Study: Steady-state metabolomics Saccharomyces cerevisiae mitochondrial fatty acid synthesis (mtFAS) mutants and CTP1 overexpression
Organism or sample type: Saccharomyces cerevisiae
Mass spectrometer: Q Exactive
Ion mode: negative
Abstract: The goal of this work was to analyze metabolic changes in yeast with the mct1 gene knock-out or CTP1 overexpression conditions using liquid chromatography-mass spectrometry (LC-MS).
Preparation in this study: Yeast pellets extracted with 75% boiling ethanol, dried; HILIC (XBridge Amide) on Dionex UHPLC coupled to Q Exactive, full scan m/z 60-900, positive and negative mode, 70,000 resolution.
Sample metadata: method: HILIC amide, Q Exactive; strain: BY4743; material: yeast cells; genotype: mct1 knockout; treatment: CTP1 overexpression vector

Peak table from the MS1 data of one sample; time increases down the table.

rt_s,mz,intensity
184,82.041,6.9e6
184,108.021,5.4e6
184,164.047,4.6e6
184,135.032,4.3e6
184,99.020,4.2e6
184,160.063,4.1e6
184,79.030,3.6e6
184,146.047,2.8e6
185,91.034,2.9e6
186,131.072,7.9e6
187,155.037,8.9e6
187,182.047,6.3e6
187,170.047,5.4e6
187,117.021,5.0e6
187,82.041,4.7e6
187,141.021,3.8e6
187,144.044,3.1e6
187,134.895,2.7e6
187,181.052,3.4e6
187,150.067,7.7e6
187,188.094,4.7e6
187,238.085,3.0e6
188,116.051,4.3e6
189,82.030,6.4e6
190,147.031,6.9e6
190,133.060,3.6e6
190,129.046,2.7e6
190,116.026,1.6e7
190,89.015,1.2e7
190,82.030,7.5e6
190,82.041,7.2e6
190,120.021,7.2e6
190,81.046,4.9e6
190,108.021,4.7e6
190,117.021,4.7e6
190,141.021,4.0e6
190,118.005,2.8e6
190,552.331,1.6e7
191,134.051,1.3e7
192,82.030,5.3e6
192,108.057,5.6e6
192,396.007,4.5e6
192,117.046,3.3e6
193,535.315,1.4e7
193,580.326,4.9e6
193,538.315,4.3e6
193,87.009,1.8e7
193,94.981,8.7e6
193,135.057,3.0e6
194,82.041,6.7e6
194,81.046,4.6e6
194,396.007,1.8e7
194,85.004,5.6e6
195,339.088,1.3e7
195,135.051,1.2e7
195,356.103,1.1e7
195,506.325,8.5e6
195,342.088,7.8e6
196,94.981,1.1e7
196,134.895,9.6e6
196,332.059,7.7e6
196,105.046,1.8e7
196,146.073,1.1e7
196,155.037,8.3e6
196,189.078,8.2e6
196,120.021,7.2e6
196,143.037,5.7e6
196,159.031,5.5e6
196,174.067,5.4e6
196,158.036,5.0e6
196,216.089,5.0e6
196,141.021,4.0e6
196,199.063,3.7e6
196,144.044,3.6e6
196,107.038,3.6e6
196,144.021,3.2e6
196,97.041,3.1e6
196,170.073,3.1e6
196,137.036,3.0e6
196,121.028,2.8e6
196,118.005,2.7e6
196,242.105,2.7e6
196,125.036,2.7e6
196,249.089,2.7e6
197,82.030,7.1e6
197,82.041,6.8e6
197,81.046,4.6e6
197,135.045,4.3e6
197,593.172,3.1e6
197,94.981,9.3e6
197,134.895,6.2e6
198,82.030,6.6e6
198,580.326,5.2e6
198,553.334,4.2e6
198,396.007,1.8e7
198,332.059,7.5e6
198,601.158,4.3e6
198,334.056,2.9e6
199,121.041,6.6e6
199,170.047,4.4e6
199,131.041,2.9e6
199,240.089,2.7e6
200,82.041,6.4e6
200,106.045,4.5e6
200,82.030,8.0e6
201,479.297,4.9e6
202,82.041,5.3e6
202,81.046,4.3e6
202,478.294,1.8e7
202,134.895,6.7e6
203,163.063,1.9e7
203,173.083,1.1e7
203,142.041,1.0e7
203,162.067,9.0e6
203,161.083,8.5e6
203,115.030,7.6e6
203,82.041,7.3e6
203,81.046,5.2e6
203,135.057,4.7e6
203,138.067,4.4e6
203,164.083,2.7e6
203,146.047,2.7e6
203,92.026,1.8e7
203,124.052,1.6e7
203,136.052,1.6e7
203,150.067,1.3e7
203,82.030,8.6e6
203,96.057,7.9e6
203,95.025,7.6e6
203,110.036,6.8e6
203,104.026,4.6e6
203,134.073,4.5e6
203,146.036,1.6e7
203,119.062,5.2e6
203,111.020,3.8e6
203,172.071,3.4e6
203,131.041,2.9e6
203,120.021,6.6e6
203,117.021,4.8e6
204,134.895,9.6e6
205,107.038,4.9e6
205,81.046,4.7e6
205,165.078,3.0e6
206,82.030,6.8e6
206,176.083,3.6e6
206,141.021,3.1e6
207,134.895,1.2e7
207,134.047,9.1e6
207,136.892,4.0e6
208,172.063,2.0e7
208,116.026,1.7e7
208,186.079,1.7e7
208,148.052,1.6e7
208,146.036,1.5e7
208,122.036,1.5e7
208,198.079,1.4e7
208,225.089,1.3e7
208,89.015,1.1e7
208,155.037,1.1e7
208,175.063,1.1e7
208,183.068,1.0e7
208,173.047,1.0e7
208,184.063,1.0e7
208,119.025,9.2e6
208,196.063,9.2e6
208,156.057,8.9e6
208,210.078,8.9e6
208,187.063,8.9e6
208,169.052,8.5e6
208,120.021,8.2e6
208,237.089,7.8e6
208,158.047,7.8e6
208,143.036,7.8e6
208,147.031,7.6e6
208,200.094,7.6e6
208,149.047,7.4e6
208,161.047,7.3e6
208,160.052,7.2e6
208,182.047,7.1e6
208,159.031,6.8e6
208,211.074,6.6e6
208,177.078,6.3e6
208,202.073,6.3e6
208,214.073,6.0e6
208,170.047,5.7e6
208,200.058,5.4e6
208,117.021,5.3e6
208,174.079,5.2e6
208,252.100,5.0e6
208,158.036,4.9e6
208,223.074,4.9e6
208,201.078,4.8e6
208,188.058,4.6e6
208,108.021,4.5e6
208,228.089,4.3e6
208,141.021,4.1e6
208,181.052,4.1e6
208,224.094,3.8e6
208,104.026,3.7e6
208,144.044,3.7e6
